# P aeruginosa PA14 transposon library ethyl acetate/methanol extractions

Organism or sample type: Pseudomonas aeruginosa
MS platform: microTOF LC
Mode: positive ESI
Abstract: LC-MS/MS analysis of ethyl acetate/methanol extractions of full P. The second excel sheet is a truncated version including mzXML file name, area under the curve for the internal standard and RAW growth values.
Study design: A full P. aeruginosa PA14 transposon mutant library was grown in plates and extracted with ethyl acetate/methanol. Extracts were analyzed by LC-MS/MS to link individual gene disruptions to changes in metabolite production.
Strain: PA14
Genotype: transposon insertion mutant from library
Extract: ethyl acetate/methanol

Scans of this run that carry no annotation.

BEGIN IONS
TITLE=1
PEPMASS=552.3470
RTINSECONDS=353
85.0228 12
153.1251 34
158.9911 15
163.1412 27
175.0143 11
177.0015 17
181.1553 18
185.0191 14
185.0798 15
187.0569 19
211.1306 100
228.1177 11
239.1590 23
255.1362 16
263.0332 19
273.1460 13
291.1595 15
331.1425 13
333.1523 15
357.1876 52
377.1386 11
385.2263 31
391.1496 18
409.2907 81
425.2557 19
444.5216 12
476.3854 12
550.6314 15
END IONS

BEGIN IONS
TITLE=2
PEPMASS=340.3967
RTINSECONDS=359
137.1407 7
161.0538 6
175.0734 8
205.9272 5
221.2106 10
240.2313 13
275.1643 10
302.2435 7
303.1639 6
311.1897 5
331.2426 8
340.3924 100
END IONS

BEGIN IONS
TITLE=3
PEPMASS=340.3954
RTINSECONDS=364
129.0094 10
154.9966 6
204.0836 9
217.1013 6
224.1305 6
240.2265 7
267.2394 7
281.1386 6
329.2040 7
340.3913 100
END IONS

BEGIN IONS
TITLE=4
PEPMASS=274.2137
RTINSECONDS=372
132.0826 24
149.1333 27
160.0765 16
173.1221 28
175.0626 66
188.0723 55
199.0701 15
216.1020 19
227.0887 24
244.1692 41
258.1894 17
259.1889 23
260.2007 19
272.1993 100
END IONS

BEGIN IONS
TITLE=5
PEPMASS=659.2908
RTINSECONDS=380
109.1020 6
207.0174 6
224.0832 6
227.1949 5
259.1227 7
331.2663 5
332.1486 5
333.1251 5
478.2941 5
485.2053 7
507.5995 7
577.2156 5
582.2495 7
637.3572 4
657.3798 6
659.2850 100
END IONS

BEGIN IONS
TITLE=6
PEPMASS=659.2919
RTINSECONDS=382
186.9840 11
210.0733 6
241.0424 8
271.1615 6
272.1911 9
274.1823 6
328.2452 6
341.2595 6
367.1428 7
384.0906 11
397.2374 9
531.2918 6
637.3089 7
657.3691 6
659.2900 100
END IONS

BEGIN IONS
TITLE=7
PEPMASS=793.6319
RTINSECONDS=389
81.0137 9
108.0260 9
122.0545 13
136.0755 8
150.0846 9
191.1116 8
193.1283 10
206.1468 8
220.1670 18
221.1725 100
222.1787 22
229.1588 7
236.1617 9
248.1522 9
250.1776 96
251.1787 13
252.1924 14
260.1701 7
266.1746 17
360.3246 11
362.2894 9
406.3285 20
407.3325 8
418.4547 7
423.3061 7
433.2652 9
448.3198 9
467.7856 12
END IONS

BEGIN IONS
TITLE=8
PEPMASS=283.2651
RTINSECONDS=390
102.0944 71
130.0903 39
144.1243 28
147.8207 21
152.1372 34
158.0988 20
169.0868 30
175.0625 25
176.0614 23
186.0486 100
188.0889 16
200.1417 21
201.0716 27
202.0942 20
211.1274 22
216.1114 28
247.2365 25
END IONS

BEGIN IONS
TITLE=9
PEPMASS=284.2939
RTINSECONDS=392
83.0887 6
88.0765 13
91.0562 4
92.0503 6
97.0980 8
133.0735 5
139.1109 4
144.1398 5
146.0549 12
147.0546 6
174.0584 6
175.0635 9
176.0785 9
185.1146 7
186.0544 57
188.0683 10
198.0913 11
200.0732 16
200.1960 5
214.2229 5
219.1771 6
226.1024 12
227.1370 6
244.1396 5
247.2468 5
266.1257 5
282.1763 6
284.2937 100
END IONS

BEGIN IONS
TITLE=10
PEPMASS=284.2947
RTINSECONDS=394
79.0490 5
106.0543 6
121.0962 5
135.0880 5
145.1441 6
146.0558 8
147.0673 9
169.0870 5
174.0564 7
175.0622 17
180.0848 5
183.0706 4
185.0800 5
186.0539 100
186.1829 4
188.0750 15
197.0879 7
198.0914 5
200.0715 12
200.1889 6
201.0810 4
202.0855 5
212.0642 5
226.0982 10
227.0956 10
247.2433 4
282.1616 15
284.2966 81
END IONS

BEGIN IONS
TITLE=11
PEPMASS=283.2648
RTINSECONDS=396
80.0609 25
81.0735 18
84.0502 29
93.0642 57
95.0898 23
97.0954 19
105.0522 21
107.0478 22
120.0560 29
121.0637 32
133.1030 26
136.1202 24
148.0846 20
149.1335 20
158.1471 29
160.0768 29
163.1070 21
175.0603 24
182.0575 28
183.0668 72
186.0544 100
198.1722 25
202.0972 24
226.0978 69
227.1066 81
240.1821 20
250.1520 18
265.2325 22
END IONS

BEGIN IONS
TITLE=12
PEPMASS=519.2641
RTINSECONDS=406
211.0905 7
258.1383 8
266.2817 11
307.1087 33
315.1844 10
322.3245 13
363.1690 23
364.1683 8
381.1228 12
401.2160 11
419.2503 8
444.3606 7
462.2873 9
479.2784 24
481.2673 10
489.2144 7
504.2440 8
515.4844 11
517.3727 5
519.2676 100
END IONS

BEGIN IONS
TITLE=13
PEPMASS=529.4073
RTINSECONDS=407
139.0806 13
180.0759 9
187.0620 9
197.0786 10
237.1095 11
256.1245 12
339.2834 12
354.2260 11
357.1953 8
385.2273 10
419.2759 9
434.4196 9
469.0678 7
487.3827 11
527.2867 11
529.4047 100
END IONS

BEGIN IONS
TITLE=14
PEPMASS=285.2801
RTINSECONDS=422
129.0673 4
133.0513 4
142.0658 4
146.0612 17
147.0670 13
155.0680 5
159.0701 4
172.0670 8
174.0560 4
175.0611 47
176.0699 10
177.0693 4
184.0778 7
185.0798 9
186.0534 100
187.0622 3
188.0689 16
189.0763 6
198.0911 8
199.0800 5
200.0683 17
201.0717 5
202.0852 6
203.0832 6
212.1382 4
235.1312 5
240.2213 4
251.1304 4
END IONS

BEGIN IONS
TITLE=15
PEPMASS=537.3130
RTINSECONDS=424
223.1292 4
229.1582 4
234.1082 7
245.0361 4
247.1560 5
249.2245 7
275.1109 4
284.2997 5
286.1836 4
287.1873 7
294.1092 6
294.2732 4
295.1158 6
302.1764 6
304.1407 4
338.0631 4
372.2644 5
445.0451 4
493.1404 4
496.3730 4
497.2680 8
499.4024 4
518.4543 4
534.5107 3
535.4091 14
537.3126 100
END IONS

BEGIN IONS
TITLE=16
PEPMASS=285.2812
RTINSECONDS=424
93.0618 3
105.0587 3
117.0713 4
118.0665 4
133.0437 3
146.0567 6
147.0645 10
159.0698 6
160.0762 4
174.0530 10
175.0603 45
176.0654 5
183.0646 5
186.0545 100
187.0561 10
188.0705 21
189.0781 5
190.0703 4
200.0663 3
201.0768 10
202.0819 13
212.1007 5
215.0816 4
216.1017 4
228.1077 3
241.9925 4
END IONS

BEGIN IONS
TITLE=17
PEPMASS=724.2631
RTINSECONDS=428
226.9544 3
259.1531 4
260.1638 4
333.0341 3
359.0463 6
361.0398 4
381.0656 3
400.0804 3
415.1033 3
627.1591 4
667.1988 18
668.1954 5
669.1981 6
683.2355 100
684.2335 37
685.2322 40
686.2337 12
721.3366 3
END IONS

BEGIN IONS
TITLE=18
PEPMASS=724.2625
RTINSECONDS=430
95.0837 4
331.0415 3
333.0284 4
359.0489 6
361.0438 4
381.0621 4
399.0747 4
415.1167 9
417.0959 5
433.1194 7
549.2105 4
627.1683 4
667.2010 10
669.2067 7
683.2341 100
684.2386 31
685.2338 41
686.2339 6
687.2150 4
721.3714 4
722.3636 4
END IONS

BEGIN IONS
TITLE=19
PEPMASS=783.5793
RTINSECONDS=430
189.0162 4
301.1389 10
302.1443 4
391.2800 17
393.2958 100
394.2981 24
413.2646 88
414.2650 18
415.2765 3
END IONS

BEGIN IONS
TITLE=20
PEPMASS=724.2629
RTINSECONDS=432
223.0446 5
260.1591 4
279.1098 7
288.1832 4
337.1512 4
349.0637 4
351.0470 4
359.0491 4
361.0403 6
377.0454 9
383.3331 7
399.0747 8
415.1002 10
433.1167 4
537.2299 4
549.2124 4
611.1525 4
627.1522 4
629.1658 6
667.1896 16
668.2188 8
669.1900 7
670.1868 4
683.2338 100
684.2383 29
685.2325 63
686.2272 9
708.3627 5
END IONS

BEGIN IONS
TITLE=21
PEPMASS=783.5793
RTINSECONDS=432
299.1935 4
301.1403 7
302.1423 7
389.3155 4
391.2850 57
392.2847 9
393.2937 32
394.3013 15
413.2654 100
414.2703 22
415.2866 5
431.2650 5
444.3348 4
480.0667 3
END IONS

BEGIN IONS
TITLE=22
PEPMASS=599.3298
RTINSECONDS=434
93.0498 1
231.0636 1
259.1561 2
260.1647 37
261.1637 6
286.1811 3
460.3434 2
506.2909 2
583.4030 1
596.2669 1
599.3254 100
END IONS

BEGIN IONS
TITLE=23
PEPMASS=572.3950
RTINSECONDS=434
150.0924 4
174.1301 5
175.1131 4
184.8806 4
202.1219 15
227.2043 3
230.1181 6
248.1293 32
249.1298 9
258.1589 4
261.1065 4
266.1399 25
277.0285 4
288.1198 6
317.1671 6
330.1300 3
348.1533 4
400.2434 26
401.2378 5
460.2609 14
461.2662 5
471.9581 4
473.9697 4
512.3672 13
529.0311 6
547.0535 4
549.0497 5
572.3870 100
END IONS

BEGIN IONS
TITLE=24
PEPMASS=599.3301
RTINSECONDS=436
79.0604 1
103.0500 1
108.0851 1
125.1370 1
181.1728 1
186.0852 1
202.0856 1
205.0047 1
222.1219 1
235.0436 1
256.2374 1
258.1562 1
259.1530 1
260.1643 8
261.1689 3
262.1642 1
275.0590 1
288.1930 1
289.1998 1
307.7988 1
314.2060 1
449.2249 1
458.3766 1
500.5301 1
545.5344 1
565.5449 2
595.4118 1
599.3252 100
END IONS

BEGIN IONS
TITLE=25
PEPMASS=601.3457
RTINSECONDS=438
120.0910 1
260.1646 2
261.1688 1
262.1746 1
288.1939 1
302.0780 1
305.0543 1
309.1362 1
311.1293 1
320.1888 1
375.2111 1
455.2572 1
483.3401 1
507.0974 1
515.4131 1
533.6750 1
551.9553 1
563.2613 1
563.8943 1
564.2576 1
598.5018 1
599.3244 17
601.3417 100
END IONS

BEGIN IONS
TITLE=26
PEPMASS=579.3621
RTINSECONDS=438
133.0958 5
172.1177 5
185.0976 5
248.1300 6
261.0658 5
304.1421 5
315.1162 15
316.1093 7
333.1137 5
337.0976 35
393.1599 51
394.1668 21
395.1812 5
410.1006 6
449.2216 90
450.2233 33
451.2207 5
465.2066 10
477.9534 6
505.2866 100
506.2859 35
507.2905 7
533.0273 6
536.3436 5
576.0529 6
576.3787 6
577.3818 7
579.3571 6
END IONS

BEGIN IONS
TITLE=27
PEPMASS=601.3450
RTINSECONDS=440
249.0938 4
260.1593 5
260.8589 4
261.1655 4
273.1165 5
286.1729 5
289.2000 4
293.1809 3
303.1079 3
304.1853 3
314.1937 4
317.1267 5
328.1664 6
329.1687 4
347.3138 3
378.2034 4
401.2025 4
413.1768 3
415.4083 3
462.2590 4
505.2741 3
545.2797 3
559.3755 3
594.3061 3
598.5131 3
599.3246 41
599.4466 5
601.3412 100
END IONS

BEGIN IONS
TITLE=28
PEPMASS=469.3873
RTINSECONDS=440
116.0503 40
128.1492 27
151.1324 21
165.1644 23
172.1131 100
179.1361 26
227.1942 21
270.2492 28
271.2397 15
288.2469 21
300.0418 21
309.2309 21
397.3942 26
425.3009 20
428.3164 17
430.3371 17
431.3426 20
440.3513 24
451.3470 17
466.5308 18
467.3692 31
END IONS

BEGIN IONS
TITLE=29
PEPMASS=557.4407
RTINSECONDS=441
110.0958 11
178.1309 11
197.1321 10
199.1329 7
218.1399 10
239.0764 7
273.2218 11
274.1920 9
288.2036 15
289.2000 10
290.1725 8
298.2888 8
300.1522 7
343.3340 8
485.3863 8
523.3655 10
538.5284 11
554.5863 10
555.4283 14
557.4408 100
END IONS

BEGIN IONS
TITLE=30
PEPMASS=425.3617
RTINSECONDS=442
109.1082 3
133.1246 4
135.1176 4
137.1404 3
140.1499 3
144.1011 4
155.9977 3
161.1344 3
182.1085 5
185.0881 5
189.1599 3
260.1694 3
279.1323 3
285.1923 4
387.3063 4
393.2624 3
408.2807 6
422.3268 4
423.1869 3
423.3267 49
425.3559 100
END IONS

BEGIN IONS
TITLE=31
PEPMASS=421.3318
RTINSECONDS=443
81.0733 12
85.0991 14
123.1127 15
133.0952 16
149.0220 100
151.1480 12
179.1786 11
194.1898 14
203.1464 16
214.1198 11
233.2092 16
246.2249 11
265.1070 11
271.2130 11
293.1480 15
299.2692 15
301.3016 14
335.1861 15
365.2329 13
367.2635 13
377.2493 12
393.3177 18
394.2616 15
400.3218 11
407.2798 15
408.3193 13
418.3232 22
419.3248 19
END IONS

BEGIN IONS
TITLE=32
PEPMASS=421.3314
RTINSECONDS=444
138.0905 40
149.0272 80
172.1175 20
197.0879 38
255.0042 29
300.9929 20
391.2566 21
393.2712 18
407.2917 89
408.2950 26
419.2922 53
421.3323 100
END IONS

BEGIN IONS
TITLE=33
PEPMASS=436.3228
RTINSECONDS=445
236.1589 2
325.2035 2
351.2220 1
352.2172 6
364.2052 2
379.2465 2
380.2558 14
381.2613 2
395.3522 2
405.3124 2
420.2899 1
421.2949 4
422.2972 3
433.3053 1
434.3501 3
436.3212 100
END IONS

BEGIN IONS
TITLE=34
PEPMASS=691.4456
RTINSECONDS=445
169.0539 11
179.1793 11
187.0773 11
205.0910 19
223.0978 17
233.0777 30
251.0931 78
252.0970 14
253.1044 10
261.1612 15
262.1456 15
269.1003 40
274.1797 17
286.1832 13
290.1447 11
325.1576 13
459.2653 14
465.3764 11
516.3226 19
576.3529 12
610.0742 13
610.4521 11
628.4534 13
631.4224 26
632.4483 23
688.4720 15
689.5055 20
691.4386 100
END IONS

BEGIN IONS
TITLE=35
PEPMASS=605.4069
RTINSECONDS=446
105.0656 4
133.0629 5
137.1036 5
161.0576 4
163.0746 5
173.0805 5
179.0731 14
207.0696 11
208.0642 4
225.0699 61
226.0655 6
232.1406 4
235.0925 5
253.1450 8
299.1609 4
301.3581 5
382.1568 4
393.1628 7
433.2520 17
449.2296 10
450.2220 4
493.2695 23
494.2643 6
505.2770 5
545.3864 15
546.3957 10
602.4260 13
605.3989 100
END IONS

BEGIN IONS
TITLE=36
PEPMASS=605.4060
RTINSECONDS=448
151.0858 9
174.1218 7
179.0737 23
207.0631 8
208.0365 9
225.0756 35
226.0775 9
239.1657 9
276.1488 9
321.1287 7
337.2091 7
347.2316 7
393.1537 16
403.2745 8
413.2427 7
433.2522 24
449.2272 15
490.3250 12
493.2752 12
495.0121 7
496.2893 8
505.2800 16
506.3021 18
545.3774 13
550.3684 8
602.4448 26
603.4276 9
605.4027 100
END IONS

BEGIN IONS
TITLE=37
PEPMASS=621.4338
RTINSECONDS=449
97.0954 6
118.9828 5
131.1687 7
146.0593 6
260.1600 6
286.1736 4
297.2777 6
338.0876 7
346.1872 8
382.3810 6
393.1626 5
420.2432 5
447.2949 5
449.2063 8
450.2203 6
495.2816 6
505.2838 6
506.2789 5
511.2446 5
529.1194 5
561.3687 5
583.3267 17
584.3332 6
601.3364 5
618.9223 9
619.3688 8
619.5035 8
621.4337 100
END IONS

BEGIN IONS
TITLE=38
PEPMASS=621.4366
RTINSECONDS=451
194.0838 8
210.1286 5
246.2056 5
260.1537 8
286.1951 6
311.2974 6
327.2543 6
349.2298 7
379.2991 6
476.3719 5
478.4052 4
495.2956 7
574.3856 4
579.4531 4
580.3207 5
583.3098 4
583.5109 5
618.4210 6
618.6208 6
619.3704 17
621.4278 100
END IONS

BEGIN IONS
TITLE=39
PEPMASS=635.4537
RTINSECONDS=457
122.0932 3
156.1414 2
179.9819 2
185.0798 2
206.1558 3
228.1369 2
255.2379 2
295.1853 4
303.0972 2
311.2997 1
315.2117 2
325.2260 2
363.2564 3
364.2411 2
383.3033 2
499.4031 2
509.3031 10
538.3812 2
577.1992 2
599.4457 3
633.4497 6
635.4458 100
END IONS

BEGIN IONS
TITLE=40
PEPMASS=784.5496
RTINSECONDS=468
118.0804 4
122.0967 100
123.0960 15
124.0840 19
495.2630 7
551.3223 4
END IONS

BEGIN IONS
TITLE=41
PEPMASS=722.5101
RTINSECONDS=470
147.1083 4
251.0289 4
282.2719 3
383.1245 8
383.2151 3
384.1431 7
439.2025 18
440.2083 7
495.2628 34
496.2609 13
551.3254 13
552.3262 9
553.3462 3
607.3859 16
608.3973 4
609.4109 3
663.4491 10
685.4271 100
686.4421 19
719.5485 3
END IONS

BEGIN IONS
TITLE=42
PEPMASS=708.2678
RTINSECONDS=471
228.9653 11
253.1542 13
271.1081 14
273.9281 17
299.0157 16
301.0140 11
317.0273 15
333.0657 11
335.0228 12
345.0248 11
415.0963 12
417.1015 10
433.1181 12
439.2054 16
484.0669 11
495.2533 29
551.3253 51
552.3333 16
607.3745 33
608.4023 25
635.1844 12
652.1964 17
663.4528 18
667.2360 100
668.2479 33
669.2322 58
670.2086 17
672.2397 11
END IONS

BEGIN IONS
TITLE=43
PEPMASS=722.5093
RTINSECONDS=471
147.1316 5
383.1437 10
439.1939 24
440.2085 9
495.1190 3
495.2625 56
496.2689 20
534.4681 5
551.3248 31
552.3185 17
553.3241 4
607.3892 26
608.3933 13
609.4009 3
663.4592 14
664.4582 8
683.2413 5
685.4324 100
686.4412 28
707.4266 6
END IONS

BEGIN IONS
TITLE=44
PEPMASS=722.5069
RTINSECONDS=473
290.9698 4
308.1001 3
328.0713 3
383.1306 15
439.1982 21
440.1956 7
495.2671 49
496.2699 12
516.4250 3
551.3276 26
552.3286 6
553.3439 3
607.3876 21
608.3901 12
648.8808 3
663.4549 15
664.4670 4
685.4340 100
686.4301 13
END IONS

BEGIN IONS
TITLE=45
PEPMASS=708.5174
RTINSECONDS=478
139.0728 9
150.1309 9
238.0522 9
251.0389 7
284.2672 8
308.1218 10
317.0242 10
325.2827 7
352.3084 9
375.2462 7
383.1388 20
439.1968 58
440.1982 15
453.1900 7
495.2634 100
496.2711 31
551.3293 77
552.3199 24
553.3282 10
554.3360 8
607.3895 100
608.4059 26
609.3907 8
663.4512 34
664.4543 14
665.4728 11
668.2458 8
704.3608 10
END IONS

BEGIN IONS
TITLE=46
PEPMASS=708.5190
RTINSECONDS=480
148.1303 7
149.1250 9
320.0157 9
329.2142 9
383.1274 10
439.1969 40
440.2050 16
442.2115 7
448.2638 8
495.2608 100
496.2598 35
496.3532 10
497.2641 16
498.2767 16
551.3257 75
552.3234 17
567.3926 12
590.7672 11
607.3976 45
608.3961 16
619.3475 8
639.6731 9
660.1140 10
663.4450 32
664.4577 22
666.4504 8
668.2543 8
705.5057 7
END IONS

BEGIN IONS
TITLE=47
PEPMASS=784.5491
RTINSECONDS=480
122.0958 100
123.0951 19
124.0859 10
200.0960 7
257.2471 4
261.1672 5
288.1921 6
384.1385 4
394.2736 6
401.1505 6
485.2026 5
494.3292 5
495.2726 5
496.2442 5
505.2806 7
533.3773 5
551.3248 3
552.3263 6
583.4774 4
607.3949 5
608.3936 6
651.4792 5
693.0382 5
780.5092 5
781.5768 3
781.6169 3
782.6475 5
END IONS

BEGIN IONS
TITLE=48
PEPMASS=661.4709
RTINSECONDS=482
123.0489 8
179.0720 13
189.0582 8
207.0638 17
216.0920 8
224.1202 8
225.0715 41
243.1039 9
259.1317 7
265.0651 18
371.1701 8
383.1898 9
435.2426 10
437.2037 11
439.1935 9
489.3158 12
495.2668 31
546.3657 14
547.3628 8
549.3398 36
550.3420 11
551.3359 15
552.3564 9
601.4414 17
602.4533 18
608.3878 8
658.5141 13
661.4641 100
END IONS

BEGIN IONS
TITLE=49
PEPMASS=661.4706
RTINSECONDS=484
161.0529 7
169.0445 8
173.1464 8
179.0638 11
180.0665 7
183.0898 8
197.0777 12
207.0562 13
225.0746 23
226.0743 7
241.1298 9
243.0836 21
313.2103 8
377.1880 7
384.3253 9
437.2120 9
489.3092 17
490.3002 16
495.2523 8
496.2718 10
514.1221 8
549.3257 22
551.3176 9
601.4398 23
602.4430 16
658.5022 18
659.5016 18
661.4643 100
END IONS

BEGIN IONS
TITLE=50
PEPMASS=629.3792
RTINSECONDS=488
137.1030 10
152.0818 8
211.0805 7
241.1106 7
260.1486 11
265.1898 7
269.2429 7
283.2578 11
386.1403 10
552.2968 7
612.6088 7
625.5180 13
626.4340 5
629.3702 100
END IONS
